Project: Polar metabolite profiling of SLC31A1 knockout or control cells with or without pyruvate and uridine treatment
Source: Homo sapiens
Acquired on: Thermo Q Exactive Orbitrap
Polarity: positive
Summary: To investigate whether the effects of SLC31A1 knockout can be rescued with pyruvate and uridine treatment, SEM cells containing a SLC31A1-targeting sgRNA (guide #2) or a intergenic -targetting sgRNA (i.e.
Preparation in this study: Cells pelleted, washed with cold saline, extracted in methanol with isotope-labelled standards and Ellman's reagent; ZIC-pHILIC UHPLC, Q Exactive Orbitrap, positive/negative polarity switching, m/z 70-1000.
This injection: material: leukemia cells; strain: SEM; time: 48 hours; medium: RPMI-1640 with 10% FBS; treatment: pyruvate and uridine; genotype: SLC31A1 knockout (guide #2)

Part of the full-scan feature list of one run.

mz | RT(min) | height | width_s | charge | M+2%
333.128 | 7.29 | 1.3e5 | 82 | - | -
118.065 | 7.29 | 1.2e5 | 16 | - | -
344.096 | 7.29 | 9.7e4 | 64 | - | -
84.064 | 7.29 | 8.5e4 | 42 | - | -
326.084 | 7.29 | 7.6e4 | 18 | - | -
309.136 | 7.29 | 6.9e4 | 33 | - | -
233.135 | 7.29 | 6.8e4 | 7 | - | -
223.108 | 7.29 | 5.7e4 | 7 | - | -
243.050 | 7.29 | 5.5e4 | 10 | - | -
127.076 | 7.32 | 4.2e5 | 15 | - | -
156.075 | 7.32 | 3.5e5 | 13 | - | -
222.116 | 7.32 | 1.5e5 | 31 | - | -
144.096 | 7.32 | 1.4e5 | 10 | - | -
377.087 | 7.32 | 9.9e4 | 19 | - | -
91.054 | 7.32 | 5.8e4 | 7 | - | -
297.107 | 7.32 | 5.8e4 | 19 | - | -
253.104 | 7.34 | 1.3e5 | 100 | - | -
318.117 | 7.34 | 8.6e4 | 46 | - | -
194.113 | 7.34 | 7.8e4 | 12 | - | -
444.378 | 7.34 | 7.6e4 | 31 | - | -
198.076 | 7.34 | 7.5e4 | 35 | - | -
129.092 | 7.34 | 7.0e4 | 10 | - | -
575.127 | 7.34 | 6.5e4 | 12 | - | -
166.086 | 7.34 | 6.0e4 | 24 | - | -
208.103 | 7.34 | 3.7e4 | 9 | - | -
150.076 | 7.37 | 3.7e5 | 21 | - | -
190.035 | 7.37 | 3.1e5 | 64 | - | -
428.092 | 7.37 | 2.2e5 | 21 | - | -
153.066 | 7.37 | 1.8e5 | 22 | - | -
786.157 | 7.37 | 1.7e5 | 13 | 1 | -
120.070 | 7.37 | 7.0e4 | 36 | - | -
128.071 | 7.39 | 3.5e5 | 16 | - | -
187.071 | 7.39 | 3.3e5 | 42 | - | -
201.051 | 7.39 | 2.2e5 | 25 | - | -
257.090 | 7.39 | 8.4e4 | 21 | - | -
138.091 | 7.39 | 6.6e4 | 37 | - | -
187.180 | 7.39 | 5.0e4 | 10 | - | -
256.175 | 7.39 | 4.2e4 | 10 | - | -
182.165 | 7.42 | 1.1e5 | 131 | - | -
229.154 | 7.44 | 1.5e5 | 15 | - | -
233.113 | 7.44 | 1.4e5 | 31 | - | -
123.079 | 7.44 | 6.7e4 | 24 | - | -
369.077 | 7.44 | 5.5e4 | 34 | - | -
246.001 | 7.44 | 5.3e4 | 23 | - | -
225.071 | 7.47 | 4.3e5 | 48 | - | -
194.117 | 7.47 | 1.9e5 | 113 | - | -
234.077 | 7.47 | 8.7e4 | 46 | - | -
152.057 | 7.47 | 7.5e4 | 31 | - | -
304.149 | 7.47 | 6.2e4 | 20 | - | -
341.096 | 7.47 | 5.8e4 | 30 | - | -
159.185 | 7.47 | 5.6e4 | 27 | - | -
313.142 | 7.47 | 5.4e4 | 26 | - | -
152.070 | 7.47 | 4.9e4 | 27 | - | -
273.108 | 7.47 | 4.9e4 | 12 | - | -
191.102 | 7.49 | 1.6e5 | 23 | - | -
302.086 | 7.49 | 1.3e5 | 66 | - | -
721.500 | 7.49 | 6.9e4 | 21 | - | -
151.050 | 7.49 | 4.1e4 | 18 | - | -
171.185 | 7.49 | 3.5e4 | 14 | - | -
286.054 | 7.52 | 7.3e4 | 12 | - | -
329.047 | 7.52 | 5.5e4 | 14 | - | -
214.180 | 7.52 | 5.3e4 | 9 | - | -
139.087 | 7.52 | 4.2e4 | 11 | - | -
327.102 | 7.54 | 1.4e5 | 40 | - | -
379.085 | 7.54 | 9.7e4 | 30 | - | -
177.160 | 7.54 | 8.9e4 | 34 | - | -
139.018 | 7.54 | 4.7e4 | 12 | - | -
164.067 | 7.57 | 1.8e5 | 40 | - | -
206.066 | 7.57 | 1.6e5 | 61 | - | -
123.040 | 7.57 | 1.2e5 | 52 | - | -
212.055 | 7.57 | 8.6e4 | 87 | - | -
247.057 | 7.57 | 7.7e4 | 11 | - | -
512.160 | 7.57 | 5.6e4 | 37 | - | -
281.105 | 7.57 | 5.2e4 | 15 | - | -
198.149 | 7.57 | 4.2e4 | 15 | - | -
170.129 | 7.59 | 1.5e5 | 37 | - | -
246.108 | 7.59 | 6.1e4 | 21 | - | -
188.055 | 7.59 | 5.3e4 | 18 | - | -
89.034 | 7.62 | 1.7e5 | 20 | - | -
390.102 | 7.62 | 1.1e5 | 39 | - | -
218.113 | 7.62 | 8.3e4 | 15 | - | -
227.183 | 7.62 | 5.4e4 | 18 | - | -
288.118 | 7.62 | 4.3e4 | 11 | - | -
454.154 | 7.62 | 3.8e4 | 8 | - | -
230.113 | 7.64 | 3.1e5 | 20 | - | -
385.072 | 7.64 | 8.9e4 | 60 | - | -
267.119 | 7.64 | 8.6e4 | 17 | - | -
336.128 | 7.64 | 6.1e4 | 27 | - | -
277.089 | 7.67 | 9.7e4 | 17 | - | -
318.128 | 7.67 | 9.6e4 | 17 | - | -
319.112 | 7.67 | 7.9e4 | 39 | - | -
165.066 | 7.67 | 7.7e4 | 61 | - | -
443.078 | 7.67 | 6.3e4 | 23 | - | -
296.072 | 7.67 | 5.4e4 | 17 | - | -
344.057 | 7.67 | 4.8e4 | 27 | - | -
347.058 | 7.67 | 4.8e4 | 14 | - | -
229.082 | 7.69 | 3.0e5 | 78 | - | -
246.097 | 7.69 | 2.5e5 | 27 | - | -
160.133 | 7.69 | 2.4e5 | 20 | - | -
144.102 | 7.69 | 1.2e5 | 18 | - | -
448.117 | 7.69 | 6.8e4 | 11 | - | -
372.090 | 7.69 | 5.9e4 | 18 | - | -
101.060 | 7.69 | 5.2e4 | 34 | - | -
197.056 | 7.69 | 4.9e4 | 8 | - | -
351.042 | 7.72 | 3.8e5 | 11 | - | -
263.160 | 7.72 | 1.3e5 | 18 | - | -
447.111 | 7.72 | 1.3e5 | 29 | - | -
236.014 | 7.72 | 1.2e5 | 24 | - | -
116.067 | 7.72 | 9.7e4 | 15 | - | -
120.062 | 7.72 | 8.1e4 | 18 | - | -
367.016 | 7.72 | 7.4e4 | 9 | - | -
158.081 | 7.72 | 6.9e4 | 82 | - | -
346.086 | 7.72 | 5.6e4 | 14 | - | -
157.049 | 7.72 | 5.2e4 | 20 | - | -
469.094 | 7.72 | 5.0e4 | 15 | - | -
417.064 | 7.72 | 4.2e4 | 8 | - | -
173.092 | 7.74 | 4.2e5 | 19 | - | -
510.144 | 7.74 | 8.3e4 | 26 | - | -
202.082 | 7.74 | 7.9e4 | 13 | - | -
248.124 | 7.74 | 4.4e4 | 11 | - | -
391.086 | 7.77 | 3.0e5 | 19 | - | -
168.077 | 7.77 | 2.2e5 | 16 | - | -
373.074 | 7.77 | 7.3e4 | 23 | - | -
158.092 | 7.77 | 4.0e4 | 10 | - | -
243.097 | 7.79 | 2.2e5 | 21 | - | -
288.191 | 7.79 | 5.1e4 | 10 | - | -
130.159 | 7.82 | 2.2e5 | 105 | - | -
261.108 | 7.82 | 1.2e5 | 61 | - | -
292.083 | 7.82 | 8.6e4 | 15 | - | -
188.139 | 7.82 | 7.9e4 | 21 | - | -
361.074 | 7.82 | 6.0e4 | 21 | - | -
221.085 | 7.82 | 5.9e4 | 18 | - | -
355.063 | 7.82 | 5.4e4 | 26 | - | -
273.058 | 7.82 | 4.8e4 | 15 | - | -
359.038 | 7.84 | 2.3e5 | 10 | - | -
244.129 | 7.84 | 1.6e5 | 16 | - | -
316.063 | 7.84 | 1.4e5 | 49 | - | -
217.070 | 7.84 | 7.5e4 | 33 | - | -
250.988 | 7.84 | 7.5e4 | 97 | - | -
308.097 | 7.84 | 7.1e4 | 49 | - | -
415.097 | 7.84 | 7.0e4 | 6 | - | -
342.101 | 7.84 | 6.7e4 | 23 | - | -
209.003 | 7.84 | 6.1e4 | 9 | - | -
403.097 | 7.87 | 2.8e5 | 33 | 1 | -
245.076 | 7.87 | 2.0e5 | 46 | - | -
213.123 | 7.87 | 9.8e4 | 63 | - | -
323.079 | 7.87 | 7.8e4 | 23 | - | -
256.045 | 7.87 | 7.4e4 | 12 | - | -
140.126 | 7.87 | 7.2e4 | 108 | - | -
370.133 | 7.87 | 6.7e4 | 28 | - | -
258.097 | 7.87 | 5.6e4 | 10 | - | -
445.976 | 7.87 | 5.2e4 | 28 | - | -
162.076 | 7.89 | 2.8e5 | 64 | - | -
304.084 | 7.89 | 6.4e4 | 12 | - | -
172.060 | 7.92 | 4.3e5 | 33 | - | -
385.127 | 7.92 | 4.1e5 | 16 | 1 | -
331.043 | 7.92 | 2.3e5 | 10 | - | -
196.060 | 7.92 | 1.9e5 | 34 | - | -
163.071 | 7.92 | 1.7e5 | 12 | - | -
500.105 | 7.92 | 1.4e5 | 10 | - | -
151.029 | 7.92 | 1.2e5 | 18 | - | -
154.044 | 7.92 | 1.2e5 | 13 | - | -
147.022 | 7.92 | 1.1e5 | 27 | - | -
332.060 | 7.92 | 1.1e5 | 21 | - | -
178.123 | 7.92 | 1.0e5 | 34 | - | -
277.074 | 7.92 | 9.7e4 | 36 | - | -
376.133 | 7.92 | 9.2e4 | 48 | - | -
161.165 | 7.92 | 8.8e4 | 22 | - | -
456.069 | 7.92 | 6.7e4 | 7 | - | -
171.040 | 7.92 | 6.5e4 | 33 | - | -
248.124 | 7.92 | 5.4e4 | 9 | - | -
149.027 | 7.94 | 4.3e5 | 10 | - | -
216.050 | 7.94 | 3.8e5 | 10 | - | -
354.082 | 7.94 | 2.8e5 | 16 | - | -
271.092 | 7.94 | 2.8e5 | 19 | - | -
326.088 | 7.94 | 2.7e5 | 9 | - | -
247.128 | 7.94 | 1.9e5 | 15 | - | -
377.117 | 7.94 | 1.6e5 | 57 | - | -
362.107 | 7.94 | 1.5e5 | 52 | - | -
221.065 | 7.94 | 1.4e5 | 19 | - | -
349.086 | 7.94 | 1.2e5 | 24 | - | -
302.052 | 7.94 | 1.1e5 | 7 | - | -
272.087 | 7.94 | 9.9e4 | 25 | - | -
328.103 | 7.94 | 9.5e4 | 7 | - | -
316.101 | 7.94 | 9.1e4 | 94 | - | -
74.023 | 7.94 | 7.3e4 | 7 | - | -
306.129 | 7.94 | 7.1e4 | 7 | - | -
287.087 | 7.94 | 7.0e4 | 49 | - | -
151.050 | 7.94 | 6.5e4 | 13 | - | -
303.048 | 7.97 | 3.9e5 | 12 | - | -
502.120 | 7.97 | 1.0e5 | 6 | - | -
264.107 | 7.97 | 9.1e4 | 49 | - | -
333.058 | 7.97 | 9.0e4 | 6 | - | -
298.093 | 7.99 | 4.3e5 | 12 | - | -
366.114 | 7.99 | 3.5e5 | 10 | - | -
98.984 | 7.99 | 2.0e5 | 13 | - | -
180.087 | 7.99 | 1.8e5 | 16 | - | -
191.981 | 7.99 | 1.6e5 | 21 | - | -
471.112 | 7.99 | 1.4e5 | 7 | - | -
297.097 | 7.99 | 1.2e5 | 7 | - | -
